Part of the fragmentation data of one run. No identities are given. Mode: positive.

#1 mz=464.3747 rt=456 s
{"ions": [[74.0979,100],[147.0595,2],[165.0339,10],[301.1425,21],[341.0141,13],[343.0072,9],[382.3952,14],[417.3302,10],[429.3296,7],[431.0817,17],[447.1078,10],[447.4034,3]]}

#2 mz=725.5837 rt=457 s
{"ions": [[59.0627,5],[496.2596,5],[497.2766,4],[552.3261,4],[553.3154,3],[553.3391,8],[596.3419,3],[608.3987,4],[609.3832,6],[609.4049,15],[651.4068,5],[652.4244,16],[664.4556,20],[665.4567,100],[666.4558,4],[685.4321,4],[708.4587,5],[708.4915,12]]}

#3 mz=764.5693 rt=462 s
{"ions": [[101.1078,1],[102.1269,7],[184.0683,1],[495.2733,3],[551.3223,2],[577.7156,1],[579.5291,32],[607.3665,1],[607.4022,4],[623.5728,3],[663.4483,22],[762.0769,1],[762.1476,2],[764.5633,100]]}

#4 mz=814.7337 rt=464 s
{"ions": [[125.0000,4],[184.0729,100],[185.0760,35],[796.6760,17],[812.0842,10]]}

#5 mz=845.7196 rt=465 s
{"ions": [[184.0732,16],[666.6412,1],[787.5951,1],[787.6680,100],[828.6949,1],[845.7170,25]]}

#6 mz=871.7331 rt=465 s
{"ions": [[184.0728,13],[811.6578,1],[813.6832,100],[871.7346,24]]}

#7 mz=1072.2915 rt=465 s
{"ions": [[281.0563,2],[341.0218,3],[355.0715,11],[371.1013,16],[429.0891,14],[445.1228,9],[503.1146,7],[577.1125,2],[664.4370,4],[665.4651,7],[809.6685,5],[810.6599,3],[813.6842,5],[815.2040,2],[1037.2633,6],[1037.2946,5],[1038.6559,7],[1072.3049,100]]}

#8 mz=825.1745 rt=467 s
{"ions": [[184.0730,100],[185.0762,10],[766.5519,7],[814.6828,6],[823.0258,4]]}

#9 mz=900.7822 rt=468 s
{"ions": [[184.0728,41],[800.6527,5],[813.6822,56],[817.6570,4],[840.5219,3],[842.6606,100]]}

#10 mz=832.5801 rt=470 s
{"ions": [[184.0730,10],[282.2769,4],[634.6016,6],[649.5192,26],[652.6202,34],[670.6305,100],[691.5993,69],[773.5112,29],[829.6028,3]]}

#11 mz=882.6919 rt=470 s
{"ions": [[184.0718,5],[780.6077,1],[781.6044,1],[821.9873,1],[822.5070,2],[822.5334,1],[822.5657,1],[822.6223,3],[822.6628,1],[823.5483,2],[824.5549,5],[824.6445,100],[844.5523,2],[882.6968,44]]}

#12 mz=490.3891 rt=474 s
{"ions": [[83.0875,2],[100.1118,36],[149.0222,2],[165.0868,2],[166.0960,3],[167.0981,2],[205.1132,1],[301.1423,2],[429.3600,5],[429.3801,3],[430.3610,20],[430.3873,6],[432.3769,1],[473.2568,4],[473.3090,4],[473.3612,2],[473.3996,1],[490.3849,100]]}

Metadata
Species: Mus musculus
Material: plasma
Time: 16 weeks of age
Treatment: high-fat diet
Strain: C57BL/6
Study: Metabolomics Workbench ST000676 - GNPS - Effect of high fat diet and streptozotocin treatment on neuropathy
